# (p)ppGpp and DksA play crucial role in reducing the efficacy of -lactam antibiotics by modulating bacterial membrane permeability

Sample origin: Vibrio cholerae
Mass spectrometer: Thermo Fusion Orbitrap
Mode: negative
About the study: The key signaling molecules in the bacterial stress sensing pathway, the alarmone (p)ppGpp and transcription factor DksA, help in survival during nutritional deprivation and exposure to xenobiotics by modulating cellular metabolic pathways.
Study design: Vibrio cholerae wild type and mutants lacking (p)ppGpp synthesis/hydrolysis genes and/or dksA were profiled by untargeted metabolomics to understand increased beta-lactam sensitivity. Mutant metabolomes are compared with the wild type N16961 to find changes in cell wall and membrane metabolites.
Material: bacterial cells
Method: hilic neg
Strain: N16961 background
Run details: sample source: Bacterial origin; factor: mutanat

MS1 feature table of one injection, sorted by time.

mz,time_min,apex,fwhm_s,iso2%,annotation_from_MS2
214.1561,6.55,1.1e5,11,-,
250.1329,6.58,5.9e5,9,34,
170.9021,6.58,8.8e4,28,-,
154.0621,6.61,2.3e5,37,-,C6H8N3O2-
98.9667,6.67,7.5e4,27,-,
121.0293,6.67,7.2e4,71,-,
563.1832,6.70,2.1e5,7,7,
503.1621,6.70,1.8e5,9,-,
539.1388,6.70,7.6e4,9,-,
628.1543,6.73,6.4e4,9,-,C19H32N7O13P2-
108.9018,6.76,6.2e4,27,-,
116.9723,6.79,6.8e4,23,-,
235.0759,6.85,8.9e4,9,-,
665.2150,6.90,2.3e5,9,7,
189.0880,6.90,1.7e5,9,-,C7H13N2O4-
155.0016,6.90,7.4e4,39,-,
725.2363,6.93,6.2e4,7,-,
156.9908,7.08,2.7e7,11,7,
142.9751,7.08,3.1e6,11,7,
352.9450,7.08,2.2e6,7,22,
254.9680,7.08,1.5e6,7,14,
450.9221,7.08,8.2e5,7,28,
310.9345,7.08,7.6e5,7,22,
408.9115,7.08,5.8e5,7,-,
338.9293,7.08,4.3e5,7,22,
506.8884,7.08,3.2e5,7,-,
294.9032,7.08,3.2e5,9,20,
392.8802,7.08,2.4e5,9,28,
132.9463,7.08,2.3e5,16,-,
548.8992,7.08,2.2e5,7,-,
240.9523,7.08,2.1e5,7,-,
436.9064,7.08,1.8e5,7,-,
588.8344,7.08,1.8e5,7,-,
490.8572,7.08,1.6e5,9,-,
410.9096,7.08,1.6e5,7,-,
296.9188,7.08,1.4e5,9,-,
686.8115,7.08,1.3e5,7,-,
394.8957,7.08,1.3e5,7,-,
128.9594,7.08,1.2e5,9,-,
508.8864,7.08,1.1e5,7,-,
158.9699,7.08,8.6e4,11,-,
492.8727,7.08,7.1e4,7,-,
134.9433,7.08,6.6e4,23,-,
550.8974,7.11,8.7e4,7,-,
646.8764,7.11,8.3e4,7,-,
534.8837,7.11,8.0e4,5,-,
238.9940,7.14,1.5e6,7,-,
336.9711,7.14,1.3e6,7,-,
434.9481,7.14,4.6e5,5,-,
392.9375,7.14,3.3e5,5,-,
224.9783,7.14,2.0e5,7,-,
420.9325,7.14,1.1e5,5,-,
436.9460,7.14,9.7e4,5,-,
320.9972,7.17,2.0e6,7,-,
403.0002,7.17,1.6e6,5,6,
485.0033,7.17,9.6e5,7,7,
360.9897,7.17,4.9e5,5,-,
278.9866,7.17,3.8e5,7,-,
388.9846,7.17,3.5e5,5,-,
442.9928,7.17,3.1e5,5,-,
470.9876,7.17,2.5e5,5,-,
590.9678,7.17,2.2e5,7,-,
508.9646,7.17,2.1e5,7,-,
112.9854,7.17,1.8e5,7,-,
524.9959,7.17,1.8e5,5,-,
552.9909,7.17,1.6e5,7,-,
426.9616,7.17,1.4e5,5,-,
664.9837,7.17,1.2e5,5,-,
178.9726,7.17,7.8e4,18,-,
282.9580,7.20,8.4e4,26,-,
124.0014,7.23,1.8e5,9,-,
118.9694,7.23,1.8e5,32,-,
328.9844,7.23,1.7e5,30,-,
246.9814,7.23,1.4e5,19,-,
141.4624,7.23,1.3e5,7,-,
141.0367,7.23,1.2e5,12,-,
450.9802,7.23,6.5e4,19,-,
128.0044,7.26,2.3e5,11,-,
362.9819,7.29,2.1e5,26,-,
248.9970,7.29,1.9e5,30,-,
444.9849,7.29,1.8e5,26,-,
140.9950,7.29,1.3e5,12,-,
586.9745,7.29,1.0e5,25,-,
127.0011,7.32,7.6e6,28,1,
116.9723,7.32,4.9e5,33,-,
292.0110,7.32,2.6e5,26,-,
141.0374,7.32,2.6e5,23,-,
280.9788,7.32,1.8e5,28,-,
478.9750,7.32,1.5e5,26,-,
264.0161,7.32,1.3e5,28,-,
140.9986,7.32,1.1e5,28,-,
141.0346,7.32,1.0e5,30,-,
198.9755,7.32,6.1e4,19,-,
209.0044,7.35,1.4e6,28,-,
331.0001,7.35,2.9e5,26,-,
358.9951,7.35,1.8e5,26,-,
141.0326,7.35,1.8e5,12,-,
276.9919,7.35,1.7e5,28,-,
762.9615,7.35,1.3e5,26,19,
440.9981,7.35,1.3e5,25,-,
141.0009,7.35,1.0e5,14,-,
680.9581,7.35,9.0e4,28,-,
282.9759,7.35,6.4e4,26,-,
141.1153,7.35,6.1e4,23,-,
345.0157,7.37,2.3e6,28,-,
140.9966,7.37,3.1e5,9,-,
141.0383,7.37,2.3e5,12,-,
413.0032,7.37,2.0e5,26,-,
627.9762,7.37,1.9e5,23,-,
791.9824,7.37,1.6e5,19,-,
832.9841,7.37,1.2e5,19,-,
396.9720,7.37,1.1e5,28,-,
532.9833,7.37,9.0e4,28,-,
364.9791,7.37,7.2e4,26,-,
291.0076,7.40,3.5e6,26,-,
373.0106,7.40,3.3e6,26,2,
537.0168,7.40,1.6e6,21,-,
509.0218,7.40,1.1e6,25,-,
492.9905,7.40,1.0e6,25,-,
821.0034,7.40,1.0e6,19,-,
619.0200,7.40,1.0e6,21,4,
410.9875,7.40,8.1e5,28,3,
701.0232,7.40,6.6e5,21,6,
985.0100,7.40,5.4e5,18,-,
591.0251,7.40,3.6e5,23,-,
783.0264,7.40,2.4e5,19,9,
124.0015,7.40,2.4e5,11,-,
926.9680,7.40,2.3e5,23,-,
750.9809,7.40,2.2e5,18,-,
642.9813,7.40,2.1e5,25,15,
844.9648,7.40,2.0e5,23,-,
560.9780,7.40,2.0e5,26,-,
724.9844,7.40,1.9e5,23,-,
709.9791,7.40,1.8e5,23,-,
690.9922,7.40,1.5e5,19,13,
608.9898,7.40,1.5e5,21,24,
495.0063,7.40,1.5e5,26,-,
696.9895,7.40,1.5e5,25,-,
428.0220,7.40,1.4e5,26,-,
614.9865,7.40,1.3e5,28,-,
649.9894,7.40,1.3e5,19,-,
888.9905,7.40,1.3e5,19,-,
523.0012,7.40,1.3e5,25,-,
526.9880,7.40,1.2e5,23,43,
141.4635,7.40,1.1e5,19,-,
860.9959,7.40,1.1e5,23,-,
970.9941,7.40,1.1e5,19,-,
533.9924,7.40,9.3e4,23,-,
605.0044,7.40,8.8e4,23,-,
761.0129,7.40,8.0e4,14,-,
884.0183,7.40,7.7e4,12,-,
751.4823,7.40,7.7e4,19,-,
784.9747,7.40,7.6e4,18,-,
635.9918,7.40,7.6e4,18,-,
687.0073,7.40,7.2e4,21,-,
669.4797,7.40,6.6e4,23,-,
973.5316,7.40,6.3e4,12,-,
628.4774,7.40,6.1e4,19,-,
553.9885,7.40,6.1e4,23,-,
455.0137,7.43,2.2e6,25,3,
656.9968,7.43,1.6e6,23,-,
574.9937,7.43,1.5e6,23,3,
739.0000,7.43,1.3e6,19,5,
225.0242,7.43,2.3e5,26,-,
806.9878,7.43,1.7e5,21,-,
778.9927,7.43,1.5e5,23,-,
657.4987,7.43,1.5e5,18,-,
944.0079,7.43,1.2e5,16,-,
731.9927,7.43,1.2e5,16,-,
772.9947,7.43,1.1e5,19,-,
616.4972,7.43,9.7e4,19,-,
720.0113,7.43,8.5e4,12,-,
813.9961,7.43,8.2e4,18,-,
575.4957,7.43,7.0e4,16,-,
895.9987,7.43,6.9e4,18,-,
802.0151,7.43,6.7e4,18,-,
914.9879,7.46,1.0e5,18,-,
843.0167,7.46,7.1e4,19,-,
854.9975,7.46,7.0e4,18,-,
833.4859,7.46,6.2e4,19,-,
903.0066,7.49,9.3e5,18,6,
697.9983,7.49,3.8e5,18,-,
809.0231,7.49,3.1e5,14,-,
822.0068,7.49,2.3e5,18,-,
140.9954,7.49,2.1e5,7,-,
891.0261,7.49,1.8e5,14,-,
510.0253,7.49,1.6e5,25,-,
739.5021,7.49,1.3e5,19,-,
850.5266,7.49,1.2e5,12,-,
768.5233,7.49,1.2e5,14,-,
865.0297,7.49,1.1e5,21,-,
821.5054,7.49,1.0e5,16,-,
743.9730,7.49,8.0e4,19,-,
710.4810,7.49,7.9e4,19,-,
955.9893,7.49,7.7e4,18,-,
141.0168,7.52,1.1e8,26,1,
305.0232,7.52,3.6e7,25,2,
387.0263,7.52,2.9e7,23,2,
469.0293,7.52,1.9e7,21,3,
223.0201,7.52,1.9e7,26,-,
